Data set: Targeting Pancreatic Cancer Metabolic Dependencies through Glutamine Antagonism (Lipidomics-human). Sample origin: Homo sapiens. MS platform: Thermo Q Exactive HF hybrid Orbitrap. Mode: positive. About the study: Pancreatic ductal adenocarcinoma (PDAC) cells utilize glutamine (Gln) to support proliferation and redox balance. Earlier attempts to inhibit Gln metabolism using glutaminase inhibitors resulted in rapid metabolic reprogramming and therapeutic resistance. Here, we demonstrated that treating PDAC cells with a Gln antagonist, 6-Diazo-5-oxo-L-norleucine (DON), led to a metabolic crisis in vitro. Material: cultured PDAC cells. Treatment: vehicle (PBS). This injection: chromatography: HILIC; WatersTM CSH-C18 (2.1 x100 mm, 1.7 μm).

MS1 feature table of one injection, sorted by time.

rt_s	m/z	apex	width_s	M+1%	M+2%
656	172.144	3.7e4	8	-	-
656	77.776	3.6e4	11	-	-
656	199.180	3.1e4	28	-	-
656	77.781	2.8e4	18	-	-
656	121.417	2.6e4	22	-	-
656	130.097	2.4e4	19	-	-
656	121.572	2.2e4	19	-	-
656	131.082	2.1e4	17	-	-
656	126.103	2.0e4	12	-	-
656	199.043	1.9e4	14	-	-
657	121.528	1.7e5	15	-	-
657	121.484	1.5e5	7	-	-
657	77.786	1.0e5	15	-	-
657	77.741	1.0e5	15	-	-
657	77.764	4.4e4	14	-	-
657	183.061	3.5e4	18	-	-
657	130.086	3.3e4	34	-	-
657	430.037	3.2e4	9	-	-
657	93.477	3.1e4	17	-	-
657	121.472	2.7e4	12	-	-
657	77.808	2.3e4	22	-	-
658	77.752	1.6e5	12	-	-
658	220.081	1.4e5	14	-	-
658	343.164	9.3e4	14	-	-
658	77.741	7.4e4	8	-	-
658	87.079	5.3e4	15	-	-
658	77.729	4.3e4	11	-	-
658	121.516	4.2e4	17	-	-
658	132.409	4.1e4	11	-	-
658	77.780	3.6e4	21	-	-
658	115.050	3.4e4	7	-	-
658	138.988	3.0e4	25	-	-
658	123.031	2.8e4	16	-	-
658	77.769	2.7e4	18	-	-
658	121.519	2.4e4	11	-	-
658	195.088	2.0e4	9	-	-
660	77.773	9.3e4	7	-	-
660	124.059	7.7e4	19	-	-
660	131.745	5.0e4	14	-	-
660	128.954	3.4e4	12	-	-
660	143.039	3.1e4	29	-	-
660	347.242	2.8e4	13	-	-
660	170.032	2.7e4	9	-	-
660	89.060	2.6e4	21	-	-
660	97.974	2.1e4	25	-	-
660	307.026	2.1e4	39	-	-
661	121.504	7.7e4	19	-	-
661	77.785	5.8e4	15	-	-
661	136.048	5.4e4	12	-	-
661	154.059	5.3e4	15	-	-
661	284.197	2.7e4	12	-	-
661	265.144	2.7e4	15	-	-
663	130.063	5.9e4	12	-	-
663	244.060	3.2e4	9	-	-
663	340.153	3.2e4	12	-	-
663	194.118	2.2e4	22	-	-
664	131.746	3.6e4	8	-	-
664	169.029	3.1e4	13	-	-
664	234.021	2.7e4	11	-	-
664	107.061	2.3e4	13	-	-
664	93.059	2.3e4	13	-	-
664	268.045	2.0e4	15	-	-
664	124.076	1.9e4	27	-	-
665	210.055	1.7e5	13	-	-
665	194.078	1.2e5	13	-	-
665	171.169	8.1e4	44	-	-
665	121.524	7.4e4	9	-	-
665	77.784	5.0e4	7	-	-
665	121.459	4.4e4	26	-	-
665	486.014	4.3e4	13	-	-
665	121.479	4.1e4	6	-	-
665	209.021	3.3e4	9	-	-
665	214.062	3.2e4	13	-	-
665	252.077	3.2e4	16	-	-
665	91.053	2.8e4	16	-	-
665	251.081	2.6e4	8	-	-
665	167.061	1.9e4	25	-	-
666	230.096	1.1e5	13	-	-
666	203.276	3.7e4	27	-	-
666	258.037	3.5e4	9	-	-
666	258.076	3.5e4	11	-	-
666	120.043	3.5e4	13	-	-
666	242.098	2.4e4	8	-	-
666	134.019	2.0e4	11	-	-
668	129.040	1.3e5	9	-	-
668	129.093	1.2e5	12	-	-
668	90.040	9.6e4	9	-	-
668	90.071	9.1e4	11	-	-
668	198.085	2.2e4	11	-	-
668	219.026	2.1e4	13	-	-
669	212.040	7.1e4	12	-	-
669	383.115	2.0e4	14	-	-
669	83.048	1.9e4	8	-	-
670	165.051	4.1e4	16	-	-
670	233.077	3.5e4	16	-	-
672	84.081	9.8e4	42	-	-
672	212.053	5.7e4	13	-	-
672	181.028	4.5e4	14	-	-
672	180.979	3.4e4	10	-	-
673	172.061	1.4e5	12	-	-
673	140.002	8.4e4	14	-	-
673	132.066	6.4e4	7	-	-
673	128.954	4.2e4	24	-	-
673	235.128	3.1e4	13	-	-
673	184.046	2.4e4	11	-	-
673	122.007	2.3e4	45	-	-
674	344.032	2.5e4	10	-	-
677	126.047	4.6e4	8	-	-
679	148.004	1.0e5	12	-	-
679	169.986	6.6e4	14	-	-
679	358.170	5.0e4	22	-	-
679	127.021	1.9e4	7	-	-
680	246.022	9.1e4	14	-	-
681	398.109	7.3e4	14	18	-
681	230.044	6.5e4	11	-	-
681	204.995	6.1e4	14	-	-
681	108.012	5.6e4	11	-	-
681	212.152	5.1e4	10	-	-
681	406.131	5.0e4	15	-	-
681	167.048	3.8e4	12	-	-
681	92.017	2.8e4	14	-	-
681	202.071	2.8e4	15	-	-
681	189.018	2.7e4	11	-	-
681	203.277	2.5e4	8	-	-
681	546.182	2.4e4	10	-	-
681	118.123	2.2e4	15	-	-
681	132.105	2.1e4	6	-	-
683	151.048	4.6e4	11	-	-
683	148.073	3.8e4	8	-	-
683	455.074	2.4e4	8	-	-
683	495.018	2.3e4	11	-	-
683	143.048	2.3e4	26	-	-
683	226.050	2.2e4	14	-	-
684	101.071	1.7e5	14	-	-
684	109.076	2.7e4	29	-	-
684	219.047	1.9e4	16	-	-
684	111.039	1.9e4	13	-	-
685	185.032	3.0e4	12	-	-
685	359.240	3.0e4	26	-	-
685	103.132	2.9e4	31	-	-
685	85.089	2.1e4	21	-	-
685	157.028	1.9e4	33	-	-
687	346.037	1.5e5	19	-	-
687	147.108	1.2e5	11	-	-
687	147.044	1.2e5	7	-	-
687	251.069	4.5e4	26	-	-
687	311.021	2.9e4	11	-	-
687	199.075	2.3e4	8	-	-
687	105.954	2.2e4	39	-	-
687	130.967	1.9e4	36	-	-
688	94.046	7.1e4	451	-	-
688	272.171	4.9e4	24	-	-
688	471.052	4.7e4	14	-	-
688	163.133	3.5e4	80	-	-
688	387.064	3.1e4	31	-	-
688	386.068	2.9e4	25	-	-
688	235.913	2.7e4	26	-	-
688	194.097	2.4e4	14	-	-
688	266.977	2.3e4	11	-	-
688	308.996	2.3e4	16	-	-
689	309.089	1.7e5	18	-	-
689	373.999	1.4e5	29	-	-
689	77.750	1.1e5	8	-	-
689	252.107	8.0e4	15	-	-
689	77.784	6.0e4	13	-	-
689	291.064	6.0e4	19	-	-
689	411.030	5.8e4	27	-	-
689	290.080	5.3e4	18	-	-
689	148.488	3.0e4	13	-	-
689	306.810	2.5e4	11	-	-
689	128.071	2.3e4	35	-	-
689	309.379	2.2e4	15	-	-
689	113.071	2.1e4	19	-	-
689	160.181	2.1e4	56	-	-
691	233.059	1.8e5	23	14	-
691	85.029	1.7e5	6	-	-
691	361.182	1.5e5	12	15	-
691	121.482	9.3e4	20	-	-
691	212.150	8.9e4	9	-	-
691	103.956	5.5e4	58	-	-
691	102.074	5.3e4	17	-	-
691	348.044	4.2e4	13	-	-
691	99.056	3.7e4	25	-	-
691	413.027	3.4e4	24	-	-
691	154.108	3.1e4	17	-	-
691	77.777	3.1e4	15	-	-
691	77.748	3.0e4	14	-	-
691	86.049	2.9e4	18	-	-
691	391.986	2.8e4	36	-	-
691	75.032	2.7e4	11	-	-
691	107.061	2.4e4	28	-	-
691	268.104	2.2e4	11	-	-
691	213.094	2.2e4	11	-	-
691	121.477	2.0e4	7	-	-
691	144.951	2.0e4	82	-	-
691	227.102	1.9e4	10	-	-
692	121.480	1.5e5	8	-	-
692	121.524	1.4e5	5	-	-
692	117.066	1.3e5	15	-	-
692	77.749	1.1e5	7	-	-
692	77.772	1.0e5	8	-	-
692	247.166	8.5e4	74	-	-
692	121.503	8.3e4	5	-	-
692	76.022	8.1e4	23	-	-
692	192.024	7.0e4	21	-	-
692	121.457	6.0e4	5	-	-
692	142.032	6.0e4	18	-	-
692	244.165	5.6e4	25	-	-
692	384.114	5.4e4	14	-	-
692	77.738	5.1e4	14	-	-
692	100.022	4.6e4	24	-	-
692	352.054	4.3e4	31	-	-
692	152.032	4.2e4	26	-	-
692	214.099	4.2e4	36	-	-
692	77.761	3.6e4	7	-	-
692	202.180	3.3e4	27	-	-
692	541.160	2.8e4	19	-	-
692	233.915	2.8e4	29	-	-
692	85.052	2.3e4	8	-	-
692	77.717	2.1e4	28	-	-
693	162.022	1.1e5	25	-	-
693	80.050	1.1e5	17	-	-
693	519.177	6.4e4	15	-	-
693	77.739	6.3e4	8	-	-
693	477.113	6.2e4	15	29	-
693	198.124	4.1e4	20	-	-
693	486.197	3.7e4	23	-	-
693	77.728	3.4e4	8	-	-
693	103.087	3.3e4	110	-	-
693	76.021	3.2e4	27	-	-
693	77.767	2.6e4	16	-	-
693	724.881	2.0e4	8	-	-
693	77.754	1.9e4	32	-	-
695	121.525	1.3e5	9	-	-
695	77.750	1.2e5	8	-	-
695	121.502	1.1e5	7	-	-
695	212.039	9.2e4	24	-	-
695	77.773	9.0e4	9	-	-
695	486.010	7.3e4	7	-	-
695	517.056	6.0e4	15	-	-
695	226.037	6.0e4	11	-	-
695	186.007	5.6e4	12	-	-
695	121.479	5.2e4	12	-	-
695	177.033	4.9e4	17	-	-
695	147.667	4.8e4	8	-	-
695	140.997	4.7e4	30	-	-
695	252.997	4.5e4	16	-	-
695	357.026	4.2e4	12	-	-
695	85.042	4.2e4	19	-	-
695	148.455	3.7e4	10	-	-
695	121.513	3.6e4	7	-	-
695	77.778	3.6e4	13	-	-
695	329.964	2.9e4	20	-	-
695	121.519	2.7e4	9	-	-
695	93.483	2.6e4	14	-	-
695	121.536	2.5e4	15	-	-
695	121.475	2.3e4	39	-	-
696	107.066	1.8e5	12	-	-
696	149.058	1.8e5	14	-	-
696	307.995	1.7e5	26	-	-
696	121.481	1.5e5	15	-	-
696	211.056	1.5e5	17	12	16
696	493.090	1.4e5	13	-	-
696	251.000	9.1e4	16	-	-
696	252.082	8.1e4	17	-	-
696	212.040	8.1e4	16	-	-
696	131.047	8.1e4	13	-	-
696	153.071	7.7e4	14	-	-
696	121.459	7.4e4	16	-	-
696	77.784	7.4e4	12	-	-
696	77.740	7.4e4	18	-	-
696	79.042	7.1e4	16	-	-
696	306.075	6.4e4	16	-	-
696	345.077	5.8e4	12	-	-
696	235.634	5.8e4	16	-	-
696	245.059	5.7e4	24	-	-
696	147.633	5.1e4	16	-	-
696	601.641	4.6e4	17	-	-
696	148.489	4.5e4	11	-	-
696	355.042	4.2e4	17	-	-
696	519.053	4.1e4	15	-	-
696	77.778	4.0e4	23	-	-
696	77.762	4.0e4	19	-	-
696	480.113	3.7e4	8	-	-
696	204.134	3.6e4	10	-	-
696	165.114	3.2e4	34	-	-
696	415.026	3.1e4	21	-	-
696	121.535	3.1e4	12	-	-
696	233.048	2.9e4	15	-	-
696	147.635	2.8e4	13	-	-
696	124.956	2.8e4	110	-	-
696	615.175	2.7e4	15	-	-
696	93.041	2.3e4	89	-	-
696	93.480	2.3e4	16	-	-
696	88.022	2.2e4	36	-	-
696	121.570	2.0e4	15	-	-
696	339.073	2.0e4	8	-	-
696	77.755	1.9e4	17	-	-
696	329.005	1.9e4	64	-	-
698	131.034	1.7e5	12	-	-
698	317.082	1.6e5	12	11	-
698	121.526	1.5e5	10	-	-
698	77.751	1.2e5	11	-	-
698	77.774	1.2e5	7	-	-
698	77.785	9.1e4	8	-	-
698	87.056	8.7e4	13	-	-
698	132.102	8.6e4	69	-	-
698	268.060	8.0e4	16	-	-
698	121.548	7.7e4	9	-	-
698	486.019	7.6e4	19	-	-
698	361.054	7.6e4	13	-	-
698	121.460	5.5e4	17	-	-
698	280.102	4.7e4	15	-	-
698	72.045	4.3e4	12	-	-
698	168.069	4.2e4	20	-	-
698	347.050	4.0e4	23	-	-
698	339.064	3.6e4	15	-	-
698	521.052	3.4e4	10	-	-
698	121.437	3.2e4	21	-	-
698	254.996	3.0e4	16	-	-
698	186.016	3.0e4	17	-	-
698	116.017	2.9e4	19	-	-
698	653.121	2.9e4	23	-	-
698	515.072	2.8e4	16	-	-
698	366.108	2.7e4	20	-	-
698	77.796	2.2e4	35	-	-
698	144.011	2.1e4	15	-	-
698	340.027	2.0e4	15	-	-
698	77.807	1.9e4	23	-	-
698	329.217	1.9e4	15	-	-
699	77.775	1.1e5	8	-	-
699	121.504	1.0e5	12	-	-
699	77.752	8.5e4	10	-	-
699	121.484	8.1e4	9	-	-
699	77.785	8.1e4	7	-	-
699	77.740	7.0e4	11	-	-
699	295.113	4.5e4	11	-	-
699	77.728	4.3e4	7	-	-
699	521.085	3.8e4	11	-	-
699	77.780	3.7e4	12	-	-
699	121.537	3.2e4	17	-	-
699	109.076	2.8e4	176	-	-
699	543.067	2.5e4	11	-	-
699	163.988	2.5e4	48	-	-
699	77.763	2.2e4	11	-	-
699	75.101	2.1e4	29	-	-
700	184.117	1.8e5	15	-	-
700	74.024	7.4e4	9	-	-
700	121.547	4.7e4	10	-	-
700	176.013	4.4e4	13	-	-
700	485.842	3.6e4	31	-	-
700	90.071	3.5e4	15	-	-
700	339.344	3.0e4	13	-	-
700	77.768	2.6e4	27	-	-
700	157.061	2.4e4	7	-	-
702	77.773	1.1e5	16	-	-
702	121.505	6.9e4	10	-	-
702	98.024	5.2e4	13	-	-
702	77.786	5.1e4	7	-	-
702	194.048	4.5e4	12	-	-
702	221.113	4.3e4	13	-	-
702	121.515	2.9e4	28	-	-
702	222.029	2.8e4	16	-	-
702	214.011	2.7e4	8	-	-
703	212.151	8.8e4	36	-	-
703	439.141	8.0e4	13	-	-
703	70.030	6.9e4	12	-	-
703	121.548	5.9e4	8	-	-
703	121.459	5.8e4	9	-	-
703	249.015	4.6e4	25	-	-
703	263.073	4.3e4	14	-	-
703	233.038	3.1e4	27	-	-
703	77.728	2.8e4	16	-	-
703	199.075	2.0e4	13	-	-
704	206.055	1.6e5	21	-	-
704	121.525	1.1e5	10	-	-
704	568.183	1.1e5	16	25	-
704	345.105	1.0e5	12	-	-
704	159.048	9.6e4	14	-	-
704	101.060	7.9e4	12	-	-
704	77.773	7.6e4	8	-	-
704	69.034	6.9e4	10	-	-
704	255.028	5.7e4	12	-	-
704	98.061	3.7e4	16	-	-
704	220.019	3.2e4	16	-	-
704	121.516	3.0e4	29	-	-
704	194.096	2.2e4	39	-	-
704	163.054	2.1e4	8	-	-
704	391.193	2.1e4	10	-	-
704	73.077	2.0e4	10	-	-
704	142.086	2.0e4	41	-	-
706	82.014	1.6e5	89	-	-
706	100.076	8.1e4	14	-	-
706	185.071	7.2e4	20	-	-
706	195.061	3.0e4	12	-	-
706	333.176	2.4e4	10	-	-
706	184.668	2.0e4	20	-	-
706	183.482	2.0e4	24	-	-
707	144.066	1.7e5	12	-	-
707	125.000	1.2e5	20	-	-
